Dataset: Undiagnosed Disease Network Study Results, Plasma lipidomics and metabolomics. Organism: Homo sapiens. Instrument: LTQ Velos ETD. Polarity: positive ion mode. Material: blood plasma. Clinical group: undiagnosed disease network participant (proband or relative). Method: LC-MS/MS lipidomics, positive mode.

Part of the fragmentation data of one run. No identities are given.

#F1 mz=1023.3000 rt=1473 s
(937.8201 100)
(938.7490 93)
(965.0288 83)
(1005.0163 68)
(1006.1727 56)
(962.6124 52)
(852.7515 48)
(994.9075 46)
(741.5884 41)
(311.3281 41)
(310.3395 36)
(837.7070 32)
(713.7111 27)
(674.9855 26)

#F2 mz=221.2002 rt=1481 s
(203.2238 100)
(161.1056 38)
(175.1003 33)
(162.0728 30)
(204.1937 26)
(179.2318 18)
(163.1373 15)
(136.1051 14)
(135.1133 8)
(123.1391 8)
(164.1435 8)
(147.1143 8)
(180.1918 8)
(125.0929 7)

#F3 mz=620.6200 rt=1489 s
(602.6743 100)
(265.2806 33)
(264.2678 22)
(266.2962 20)
(601.9022 14)
(590.6876 12)
(251.2658 9)
(250.2800 7)
(252.2635 4)
(283.3123 3)
(284.2749 3)
(603.3176 3)

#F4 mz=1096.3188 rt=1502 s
(1078.9724 100)
(787.6476 92)
(789.7598 87)
(1077.9897 86)
(428.2774 50)
(789.0330 46)
(786.6707 40)
(1079.9739 33)
(1036.5316 33)
(1054.9331 27)
(1076.0538 26)
(1064.6460 24)
(815.7228 23)
(886.7620 21)

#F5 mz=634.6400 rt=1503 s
(264.2686 100)
(265.2717 94)
(266.2832 77)
(616.6385 50)
(368.3886 34)
(282.2791 27)
(283.2822 26)
(252.2688 15)
(284.2948 14)
(253.2722 14)
(617.6422 12)
(369.3918 9)
(268.2995 8)
(267.2874 7)

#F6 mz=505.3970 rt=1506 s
(497.0317 100)
(487.5156 80)
(488.4782 43)
(417.2203 26)
(445.3199 23)
(447.3097 20)
(486.7797 12)
(469.3381 11)
(283.1456 11)
(370.7515 9)
(431.2756 8)
(329.2489 8)
(418.0289 7)
(373.2453 7)

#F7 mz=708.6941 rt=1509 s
(650.5919 100)
(632.6129 81)
(691.6030 18)
(690.6694 14)
(663.3316 8)
(651.4788 6)
(435.3209 5)
(649.3722 4)
(411.3184 4)
(653.5366 4)
(341.2234 4)
(523.2234 4)

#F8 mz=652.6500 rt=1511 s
(634.6475 100)
(298.3095 26)
(280.2991 13)
(354.3718 12)
(284.2944 7)
(316.3198 6)
(616.6370 6)
(268.2991 4)
(368.3878 3)
(282.3147 3)
(266.2843 3)

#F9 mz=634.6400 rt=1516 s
(634.6475 100)
(265.2714 84)
(264.2681 62)
(266.2839 25)
(616.6362 23)
(283.2819 19)
(282.2787 17)
(368.3881 14)
(253.2717 10)
(252.2681 8)
(284.2932 6)
(265.1796 3)
(369.3914 3)
(354.3730 3)

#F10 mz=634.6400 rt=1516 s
(616.6365 100)
(265.2386 32)
(264.2167 21)
(266.2299 20)
(604.6310 10)
(617.4774 9)
(368.3907 4)
(284.3241 3)

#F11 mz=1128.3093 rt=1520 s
(355.0689 100)
(221.0838 97)
(281.0501 85)
(341.0167 84)
(299.0609 79)
(149.0444 77)
(359.0281 68)
(225.0423 63)
(285.0088 49)
(239.0941 31)
(415.0350 29)
(400.9831 26)
(1110.8385 18)
(266.9975 18)

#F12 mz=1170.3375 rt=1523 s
(1153.1180 100)
(1154.0055 43)
(1114.8143 37)
(1111.9141 27)
(837.7896 25)
(825.4916 23)
(823.7220 19)
(919.7206 16)
(809.1012 15)
(1084.3351 15)
(1113.1567 14)
(824.5784 10)
(1090.7943 10)
(1154.9878 10)

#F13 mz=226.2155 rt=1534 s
(166.0489 100)
(167.1408 87)
(100.1156 42)
(208.1873 24)
(141.0819 24)
(150.1938 14)
(209.1740 9)
(123.1424 8)
(168.1015 7)
(184.2297 6)
(194.2224 4)
(155.1900 4)

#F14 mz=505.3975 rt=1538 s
(497.0225 100)
(487.4782 99)
(488.4279 29)
(445.3847 25)
(447.3705 16)
(417.3121 16)
(446.4298 15)
(283.1209 11)
(420.1116 11)
(431.3427 10)
(317.2709 9)
(486.5196 8)
(469.3762 8)
(311.3628 7)

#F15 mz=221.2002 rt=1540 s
(203.1253 100)
(193.0312 52)
(179.0437 49)
(162.0026 44)
(204.1124 42)
(161.0596 32)
(175.1541 29)
(164.1724 29)
(109.0003 16)
(163.1641 13)
(133.0037 13)
(165.0963 13)
(191.1798 11)
(136.1052 10)

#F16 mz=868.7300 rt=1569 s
(851.8873 100)
(597.6315 62)
(571.7275 59)
(852.5977 55)
(573.6401 48)
(572.8791 21)
(598.5421 17)
(833.7889 16)
(574.5378 14)
(599.5345 11)
(834.7828 6)
(575.5850 6)
(569.9126 4)
(600.5431 4)

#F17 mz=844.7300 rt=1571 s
(827.7397 100)
(548.5282 19)
(549.5193 19)
(547.5553 16)
(599.5449 15)
(598.5743 11)
(546.5562 10)
(809.7598 9)
(573.5419 6)
(601.5640 6)
(545.4938 5)
(572.5553 5)
(600.5696 4)

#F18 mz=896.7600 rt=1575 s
(879.8351 100)
(599.5943 26)
(878.8641 24)
(598.6088 24)
(600.5995 15)
(601.5834 13)
(597.6157 11)
(861.8524 6)

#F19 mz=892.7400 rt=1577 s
(875.7674 100)
(547.5161 98)
(571.5211 61)
(573.5186 55)
(619.5406 21)
(597.5206 18)
(625.5510 16)
(647.5593 14)
(595.5298 12)
(599.5377 11)
(313.2596 10)
(285.2211 9)
(575.5646 9)
(857.7775 9)

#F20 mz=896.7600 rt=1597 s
(879.8481 100)
(599.6362 55)
(576.6446 46)
(878.9569 27)
(575.7025 26)
(577.6099 23)
(622.6166 11)
(574.7028 10)
(597.6617 7)
(623.6210 7)
(598.6943 6)
(861.8659 6)
(601.6129 5)
(573.6708 5)

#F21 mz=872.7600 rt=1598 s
(854.9866 100)
(855.7706 75)
(574.5824 50)
(600.5895 46)
(575.5378 29)
(601.5242 27)
(573.6462 26)
(599.6671 16)
(572.6368 11)
(576.5597 11)
(837.7985 8)
(836.8284 7)
(577.5645 6)
(571.6051 5)

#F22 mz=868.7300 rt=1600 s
(523.5729 100)
(851.8036 51)
(601.6013 22)
(549.5970 17)
(595.5605 16)
(623.5962 12)
(547.5773 7)
(311.3043 7)
(833.8144 5)
(569.5402 4)
(597.5987 4)
(575.6186 3)
(603.6271 3)
(293.2723 3)

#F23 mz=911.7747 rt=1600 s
(291.2326 100)
(95.0849 54)
(450.5184 52)
(705.5890 51)
(264.8205 50)
(603.4952 50)
(847.6694 47)
(90.0794 47)

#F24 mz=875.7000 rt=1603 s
(595.5728 100)
(619.5397 98)
(597.5585 97)
(621.5606 34)
(593.5565 17)
(575.6060 11)
(857.8581 10)
(858.8325 9)
(573.5808 9)
(623.5818 6)
(598.5443 4)
(620.5183 4)
(596.6230 4)
(599.5785 4)

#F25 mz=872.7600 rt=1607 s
(855.7969 100)
(854.8563 35)
(576.5845 32)
(577.5759 24)
(575.5851 23)
(598.5894 21)
(599.5594 19)
(574.5952 13)
(837.8265 9)
(573.5997 7)
(597.5985 7)
(600.5651 4)
(836.8580 4)
(601.5590 3)

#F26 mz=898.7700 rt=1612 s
(881.7399 100)
(880.8237 83)
(602.5586 24)
(576.5469 21)
(598.5466 20)
(601.5861 19)
(599.5450 19)
(600.5729 17)
(603.5469 15)
(624.5486 12)
(575.5605 11)
(577.5292 11)
(625.5601 9)
(550.5227 9)

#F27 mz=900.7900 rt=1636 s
(883.7794 100)
(882.8070 26)
(601.5161 23)
(603.5592 20)
(600.5302 20)
(604.5568 16)
(602.5277 16)
(605.5467 13)
(865.7936 9)
(626.5322 9)
(627.5457 9)
(599.5294 8)
(577.5082 6)
(576.5166 6)

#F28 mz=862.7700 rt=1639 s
(845.8411 100)
(564.5947 85)
(563.6405 72)
(602.6249 64)
(588.5908 61)
(565.5771 57)
(562.6373 54)
(603.5944 53)
(589.5782 50)
(844.8582 46)
(576.5875 45)
(577.5762 33)
(601.6549 22)
(575.6103 21)

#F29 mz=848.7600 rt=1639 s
(831.7338 100)
(575.5090 92)
(552.5432 88)
(553.5263 87)
(574.5120 61)
(551.5279 56)
(813.7877 32)
(549.5273 24)
(577.5182 22)
(573.5102 19)
(579.5459 18)
(578.5360 16)
(576.5126 14)
(550.5190 14)

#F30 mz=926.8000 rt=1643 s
(908.9099 100)
(909.7615 77)
(626.6310 40)
(652.6152 40)
(578.6050 38)
(604.6181 33)
(577.6234 21)
(627.5709 19)
(603.6556 18)
(653.5920 17)
(625.6971 17)
(579.5784 15)
(651.6498 14)
(605.5809 13)

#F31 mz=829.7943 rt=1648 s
(570.6555 100)
(523.6030 47)
(569.9941 10)
(812.8659 6)

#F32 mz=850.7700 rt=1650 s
(550.5737 100)
(551.5471 100)
(577.5743 89)
(576.5895 66)
(579.5713 50)
(578.5790 45)
(833.7669 40)
(549.5817 30)
(605.5837 22)
(575.6157 19)
(604.5900 17)
(552.5498 10)
(553.5488 8)
(603.6000 4)

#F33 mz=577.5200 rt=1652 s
(265.2927 100)
(239.2563 54)
(313.3423 27)
(320.3403 26)
(247.2663 25)
(319.3611 18)
(321.3220 16)
(263.2905 15)
(135.0636 15)
(503.5551 13)
(149.0830 12)
(165.1402 9)
(163.1278 9)
(151.1079 8)

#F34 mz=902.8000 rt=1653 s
(602.6136 100)
(603.5372 65)
(885.7558 52)
(884.8205 46)
(604.5146 41)
(601.6752 40)
(605.5070 21)
(867.8124 6)
(866.7550 5)

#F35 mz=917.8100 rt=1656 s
(578.7219 100)
(899.9990 95)
(635.6201 95)
(647.6411 87)
(661.7260 76)
(857.9314 76)
(577.5092 56)
(633.6493 34)
(601.6307 31)
(605.4449 27)
(786.9980 25)
(691.8208 21)
(611.6432 19)
(655.3796 19)

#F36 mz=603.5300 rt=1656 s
(603.5385 100)
(265.2546 54)
(546.5197 32)
(528.5074 27)
(320.2695 26)
(319.2964 25)
(263.2241 21)
(339.3014 20)
(266.2384 18)
(264.2534 16)
(321.2761 14)
(340.3013 13)
(247.2370 13)
(529.5132 12)

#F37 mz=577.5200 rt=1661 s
(265.2235 100)
(239.1971 50)
(313.2816 38)
(247.2079 26)
(320.2628 23)
(321.2552 20)
(319.2550 16)
(264.2404 15)
(263.2457 14)
(135.0215 13)
(314.2769 13)
(503.4822 13)
(149.0501 11)
(151.0699 8)

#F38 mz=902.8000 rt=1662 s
(885.8320 100)
(884.9232 91)
(602.6380 68)
(603.6043 52)
(604.5960 43)
(601.6520 36)
(578.5961 27)
(605.5856 27)
(628.6102 26)
(600.6349 23)
(629.5777 17)
(577.6212 15)
(867.8282 14)
(579.5961 12)

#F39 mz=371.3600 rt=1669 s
(244.1848 100)
(258.1785 66)
(260.1894 65)
(274.2078 52)
(288.2317 51)
(243.1642 49)
(216.1231 48)
(204.1300 43)
(161.0659 40)
(259.1933 37)
(162.0216 34)
(147.0396 34)
(234.1949 33)
(230.1638 33)

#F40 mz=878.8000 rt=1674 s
(579.1736 100)
(578.1704 80)
(604.7269 61)
(604.0074 57)
(605.3936 34)
(860.8860 10)
(580.3457 7)
(606.3378 6)
(861.8235 6)

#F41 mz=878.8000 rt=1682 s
(578.6744 100)
(579.6073 82)
(604.6685 59)
(605.6080 55)
(577.7175 40)
(861.8854 21)
(603.6927 18)
(576.6558 7)
(580.5991 7)
(581.6163 6)
(860.8959 5)

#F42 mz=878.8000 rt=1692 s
(579.5698 100)
(578.6050 88)
(605.5823 63)
(604.6179 50)
(577.5989 41)
(580.5895 21)
(581.5726 19)
(861.8569 19)
(603.5767 14)
(576.5861 13)
(575.6022 5)
(607.6082 5)

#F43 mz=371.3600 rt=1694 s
(244.1826 100)
(260.1851 73)
(258.1750 67)
(288.2421 57)
(274.2066 55)
(243.1925 52)
(216.1251 50)
(204.1463 39)
(161.0484 36)
(234.1715 35)
(230.1513 35)
(259.1888 35)
(147.0979 33)
(203.1178 31)

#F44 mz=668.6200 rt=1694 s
(370.3761 100)
(371.3812 82)
(369.3737 38)
(651.7062 11)
(650.5775 8)

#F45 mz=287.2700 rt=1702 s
(175.0786 100)
(135.0309 63)
(203.1446 61)
(231.1946 60)
(161.0722 54)
(189.1149 47)
(217.1515 46)
(191.1345 41)
(147.0889 31)
(205.1517 29)
(177.0949 25)
(163.0667 21)
(121.0173 21)
(149.0159 20)

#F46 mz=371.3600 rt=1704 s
(244.1843 100)
(260.2200 61)
(259.1932 56)
(258.2000 53)
(288.2382 51)
(216.1774 45)
(204.1602 41)
(245.1906 40)
(162.0451 37)
(230.1526 37)
(234.2150 37)
(161.0383 37)
(274.2811 36)
(243.2051 35)

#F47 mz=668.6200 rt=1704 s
(370.3202 100)
(371.3318 65)
(369.3497 40)
(651.5746 8)
(650.6537 6)
(659.7126 5)
(311.3261 4)
(283.2346 3)

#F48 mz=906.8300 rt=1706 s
(607.5557 100)
(606.5519 89)
(605.5431 67)
(604.5372 45)
(633.5721 13)
(603.5339 12)
(578.5211 10)
(579.5245 10)
(632.5680 10)
(265.2518 10)
(266.2552 8)
(95.0851 6)
(577.5181 4)
(109.1008 4)

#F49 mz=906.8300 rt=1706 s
(606.6648 100)
(605.8008 78)
(604.7949 54)
(607.5217 42)
(603.8314 22)
(632.6077 13)
(889.8167 13)
(578.5978 12)
(888.8741 12)
(633.5905 7)
(577.5894 7)
(579.5828 6)
(631.6002 4)

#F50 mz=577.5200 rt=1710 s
(265.1929 100)
(239.1823 44)
(247.1832 24)
(313.2251 21)
(321.2411 18)
(503.4990 11)
(135.0043 10)
(149.0224 8)
(137.0218 7)
(151.0203 7)
(165.0878 6)
(221.2305 6)
(123.0205 5)
(163.0679 5)

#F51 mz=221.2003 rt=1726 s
(203.1281 100)
(193.1617 44)
(163.0437 41)
(204.0991 41)
(151.1835 33)
(174.9532 33)
(123.0526 28)
(161.1135 28)
(150.1490 26)
(136.0691 25)
(162.0409 19)
(122.0773 18)
(111.1352 12)
(113.0661 11)

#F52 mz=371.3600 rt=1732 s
(244.2611 100)
(260.2923 76)
(258.3010 66)
(288.3163 60)
(274.3009 58)
(243.2826 52)
(216.2391 47)
(259.2983 38)
(234.2934 37)
(230.2497 36)
(204.2553 35)
(215.2325 34)
(190.2244 30)
(257.3075 30)

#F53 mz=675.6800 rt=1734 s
(306.2595 100)
(305.2474 73)
(307.2590 45)
(369.3796 9)
(370.3778 6)
(371.4097 5)

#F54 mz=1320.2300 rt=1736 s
(1301.9191 100)
(1302.8448 45)
(1264.7328 23)
(1275.4019 17)
(465.4972 14)
(951.8640 13)
(1267.7806 13)
(668.6769 12)
(1273.8781 11)
(954.7305 11)
(1317.4607 8)
(1277.9323 7)
(1216.5624 6)
(981.6683 5)

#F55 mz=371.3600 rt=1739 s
(244.2373 100)
(260.2791 65)
(258.2807 60)
(288.3146 50)
(274.2987 48)
(243.2403 44)
(216.2058 41)
(230.2115 40)
(259.2832 38)
(161.1120 36)
(204.1750 34)
(162.0982 33)
(135.0672 31)
(148.0799 31)

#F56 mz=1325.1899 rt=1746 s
(1307.6122 100)
(1295.1780 99)
(1265.3209 61)
(1301.5809 51)
(1296.0620 49)
(1239.7543 48)
(1044.7905 46)
(1306.6608 37)
(990.7670 35)
(1016.0209 29)
(1041.9459 29)
(1143.9271 29)
(1289.9045 26)
(1276.9095 25)

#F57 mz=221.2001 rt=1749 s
(203.1946 100)
(161.1842 61)
(192.9552 40)
(178.1572 23)
(159.1711 20)
(165.1497 19)
(204.0421 17)
(137.0665 16)
(177.0677 15)
(175.2081 15)
(162.9186 14)
(151.1555 12)
(123.0758 11)
(140.0606 10)

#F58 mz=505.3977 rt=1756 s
(497.0428 100)
(487.4500 58)
(488.4321 33)
(447.3488 20)
(445.4143 15)
(329.3203 10)
(449.4191 9)
(432.4420 8)
(428.2627 7)
(460.5426 7)
(270.8499 7)
(417.4044 7)
(343.2436 6)
(459.3844 6)

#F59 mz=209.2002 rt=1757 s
(182.2231 100)
(190.9664 96)
(148.9858 88)
(139.0865 44)
(192.1593 33)
(166.9965 31)
(152.0745 29)
(153.0461 21)
(123.9914 15)
(166.1856 14)
(168.0178 7)
(165.0625 7)
(181.1498 7)
(83.0998 6)

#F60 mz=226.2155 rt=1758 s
(167.1261 100)
(166.0972 92)
(100.0809 50)
(86.0818 48)
(141.0915 30)
(208.1461 25)
(150.1373 18)
(123.0471 10)
(168.0414 10)
(209.1402 9)
(184.0650 9)
(169.1350 4)
(141.9952 3)
(164.9837 3)

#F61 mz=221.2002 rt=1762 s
(203.1401 100)
(161.0963 57)
(204.0815 47)
(162.0857 38)
(164.1970 28)
(179.0616 25)
(175.2009 25)
(180.0784 21)
(132.9382 17)
(177.2284 16)
(163.1924 15)
(136.1387 13)
(147.1554 12)
(137.1751 12)

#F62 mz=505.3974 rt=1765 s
(496.8187 100)
(487.3785 69)
(488.3146 53)
(445.3130 37)
(497.4432 29)
(447.3091 26)
(469.2893 19)
(470.2679 17)
(329.3169 14)
(417.4446 13)
(420.0860 12)
(389.4278 10)
(335.2389 10)
(371.0382 9)

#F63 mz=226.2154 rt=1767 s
(166.0675 100)
(167.1450 91)
(100.0579 47)
(86.1213 46)
(208.1087 30)
(141.0385 27)
(149.9980 22)
(209.1650 9)
(184.1298 8)
(123.0772 7)
(168.1101 6)
(165.0792 5)
(122.1413 3)

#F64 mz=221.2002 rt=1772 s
(203.1800 100)
(161.0683 40)
(136.1409 30)
(193.1763 25)
(162.0322 22)
(175.2263 17)
(133.0227 16)
(163.0644 15)
(165.1093 10)
(177.1574 9)
(111.0516 7)
(204.2630 7)
(109.0630 6)
(147.1353 6)

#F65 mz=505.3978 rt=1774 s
(496.9914 100)
(487.2792 85)
(445.2487 41)
(447.1971 24)
(461.2454 12)
(446.0559 11)
(488.3753 10)
(448.2863 10)
(469.3418 10)
(495.9977 9)
(433.3517 9)
(444.3010 8)
(357.2212 8)
(431.2515 7)

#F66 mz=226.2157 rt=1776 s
(166.0088 100)
(167.0838 84)
(100.0248 40)
(141.0914 24)
(208.1139 20)
(150.0188 19)
(209.1286 8)
(167.9695 8)
(123.0216 7)
(184.0378 6)
(169.1472 6)
(140.1594 4)
(192.2192 3)

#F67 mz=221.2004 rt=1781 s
(203.1154 100)
(179.1331 72)
(161.9862 70)
(177.2233 50)
(175.0865 42)
(204.1646 39)
(163.1282 27)
(165.0295 24)
(164.1624 22)
(161.0047 22)
(152.0486 14)
(111.0836 12)
(151.0647 12)
(192.0908 10)

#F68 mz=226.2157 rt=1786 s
(166.0723 100)
(167.1294 75)
(86.1118 37)
(141.1039 28)
(208.1506 21)
(150.0731 16)
(168.1417 9)
(123.1272 7)
(165.1436 6)
(169.0793 4)
(155.1056 4)
(141.9893 4)
(122.0669 4)

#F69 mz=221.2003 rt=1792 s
(203.1245 100)
(204.1289 35)
(161.0606 33)
(179.1773 25)
(163.0690 25)
(175.1567 18)
(165.2027 17)
(180.0724 11)
(122.8853 11)
(149.0409 10)
(133.0842 9)
(193.1440 9)
(125.1122 9)
(178.1803 8)

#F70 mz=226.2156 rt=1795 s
(166.1057 100)
(167.1527 83)
(86.0627 41)
(100.0904 40)
(141.0493 26)
(208.1137 21)
(209.2061 12)
(123.0564 10)
(168.1720 6)
(184.1884 6)
(169.0930 5)
(99.0866 4)
(122.0788 4)
(114.0555 3)

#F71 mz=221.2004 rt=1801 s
(203.1111 100)
(161.1331 52)
(175.0995 42)
(162.1235 33)
(135.9454 28)
(204.1819 25)
(179.1305 22)
(109.0460 19)
(164.1047 17)
(177.1313 14)
(163.1058 14)
(193.2131 11)
(165.1309 11)
(180.0454 11)

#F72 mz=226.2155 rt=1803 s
(166.0334 100)
(167.0917 86)
(100.0235 36)
(141.0891 23)
(208.1615 20)
(150.1368 14)
(165.0532 8)
(168.1524 8)
(209.1434 8)
(123.1337 6)
(122.0722 5)
(169.1420 4)
(127.1565 3)
(184.2203 3)

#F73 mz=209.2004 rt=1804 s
(191.1050 100)
(182.1347 82)
(148.9970 78)
(167.0458 33)
(192.1925 24)
(139.0144 23)
(100.1312 22)
(153.1296 16)
(124.0909 14)
(181.1548 11)
(163.1040 11)
(166.1943 10)
(151.1591 9)
(137.1818 7)

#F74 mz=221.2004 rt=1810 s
(203.0868 100)
(161.0196 38)
(193.0279 38)
(175.0448 29)
(136.0888 21)
(164.9954 19)
(163.0110 17)
(164.0842 16)
(178.2166 12)
(150.1844 11)
(162.0366 11)
(204.1875 10)
(189.0325 9)
(149.1079 8)

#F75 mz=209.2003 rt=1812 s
(191.0673 100)
(182.1662 85)
(149.0128 77)
(167.0735 60)
(152.1208 45)
(192.2377 32)
(139.0616 29)
(153.1209 23)
(124.1163 15)
(181.2086 8)
(163.0979 8)
(177.2179 6)
(149.8372 5)
(151.1276 5)

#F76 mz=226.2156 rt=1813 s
(166.0411 100)
(167.0959 78)
(100.0574 32)
(141.1154 26)
(208.1055 23)
(150.0838 13)
(122.0668 7)
(184.2071 7)
(209.1915 7)
(165.1053 6)
(168.0990 6)
(123.0260 4)
(169.0642 3)

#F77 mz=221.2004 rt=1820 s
(203.1800 100)
(204.1721 40)
(164.1880 33)
(193.0958 21)
(175.1187 20)
(160.9044 17)
(136.0939 17)
(151.1217 12)
(147.0287 11)
(162.0208 10)
(179.1716 10)
(124.0605 9)
(177.0781 9)
(109.1020 9)

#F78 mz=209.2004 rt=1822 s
(191.0754 100)
(182.1622 66)
(149.0538 58)
(167.0772 40)
(192.1630 34)
(152.1415 33)
(100.0943 16)
(139.1009 12)
(153.1641 11)
(124.0975 10)
(83.1109 6)
(125.0608 6)
(149.9400 5)
(168.1052 4)

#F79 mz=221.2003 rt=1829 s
(203.1417 100)
(175.1447 50)
(161.0436 36)
(162.0536 34)
(204.1524 32)
(192.9473 25)
(159.1466 18)
(150.1368 17)
(163.0542 17)
(151.1188 14)
(165.1462 12)
(136.1322 11)
(177.1260 9)
(111.0201 8)

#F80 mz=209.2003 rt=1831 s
(190.9905 100)
(148.9283 74)
(182.1525 73)
(166.9953 37)
(139.0224 36)
(152.0705 32)
(192.1693 28)
(153.1562 20)
(124.0799 16)
(166.1281 14)
(151.1742 12)
(163.0011 7)
(97.0654 6)
(150.0303 5)

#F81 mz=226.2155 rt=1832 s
(166.0953 100)
(167.1280 74)
(86.1134 38)
(100.0823 31)
(141.1099 25)
(208.1689 16)
(150.1097 14)
(209.2169 10)
(123.0370 8)
(168.1249 6)
(136.1136 5)
(165.1491 5)
(122.1142 5)
(127.0700 4)

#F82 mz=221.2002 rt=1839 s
(203.1494 100)
(150.0756 43)
(161.1544 37)
(174.9933 30)
(162.1102 30)
(136.0889 27)
(204.1352 26)
(177.1144 22)
(132.9370 21)
(193.1899 19)
(165.1778 12)
(150.9900 11)
(179.0746 10)
(122.0928 8)

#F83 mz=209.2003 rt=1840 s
(191.2261 100)
(149.0043 68)
(166.8562 58)
(152.1836 44)
(124.1058 24)
(192.1850 24)
(100.1295 23)
(139.1164 23)
(163.1498 19)
(153.1979 16)
(151.1951 11)
(149.9290 6)
(123.0596 6)
(126.0591 5)

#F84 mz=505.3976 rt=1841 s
(497.0617 100)
(487.3667 79)
(445.2903 38)
(488.3090 36)
(447.2225 33)
(329.2674 15)
(461.2790 14)
(401.3046 11)
(420.5054 11)
(418.3382 10)
(421.2319 10)
(431.2911 9)
(460.3055 8)
(323.2328 8)

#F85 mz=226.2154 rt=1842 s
(166.0164 100)
(167.1111 62)
(86.0833 33)
(100.0662 32)
(141.0882 20)
(150.1432 14)
(208.2478 11)
(123.1339 6)
(209.2380 6)
(168.1431 5)
(184.1588 4)

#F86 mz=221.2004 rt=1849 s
(203.1151 100)
(161.0892 32)
(179.0601 27)
(161.9420 27)
(193.1516 25)
(175.0248 24)
(177.1357 17)
(165.1458 15)
(163.0384 15)
(204.1449 13)
(150.0663 12)
(164.2147 11)
(132.9370 11)
(123.0268 10)

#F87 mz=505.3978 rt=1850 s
(496.8593 100)
(487.3313 74)
(445.2184 49)
(488.3346 36)
(497.4656 32)
(447.2436 28)
(329.2544 16)
(421.1439 13)
(361.2802 13)
(429.4085 10)
(253.1166 10)
(417.3986 9)
(420.2355 9)
(403.2380 8)

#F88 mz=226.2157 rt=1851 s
(166.0583 100)
(167.1186 73)
(86.0940 42)
(100.0667 37)
(141.0723 24)
(150.0617 19)
(208.1903 17)
(168.1551 7)
(123.1475 7)
(209.2097 6)
(165.0726 6)
(184.1559 5)
(169.2016 4)
(136.1606 4)

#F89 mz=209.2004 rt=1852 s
(191.0565 100)
(182.1513 76)
(148.9727 75)
(167.0803 42)
(152.0289 38)
(139.0836 26)
(191.9633 23)
(100.0798 22)
(153.0244 16)
(166.1647 11)
(163.1377 10)
(124.1163 9)
(173.1012 6)
(181.2225 5)

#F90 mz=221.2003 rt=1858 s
(203.1837 100)
(161.0651 51)
(193.1925 35)
(162.0882 27)
(164.1817 26)
(136.0233 22)
(177.1018 21)
(174.8744 19)
(204.2057 17)
(163.0689 16)
(179.1792 12)
(111.1244 12)
(123.0954 8)
(180.1603 8)

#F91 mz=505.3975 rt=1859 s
(496.7962 100)
(487.3822 73)
(445.2553 35)
(488.2813 32)
(447.2159 26)
(329.2512 25)
(497.4331 23)
(421.1652 15)
(470.3178 15)
(463.2625 14)
(469.4501 14)
(446.4026 12)
(345.0471 12)
(399.2289 12)
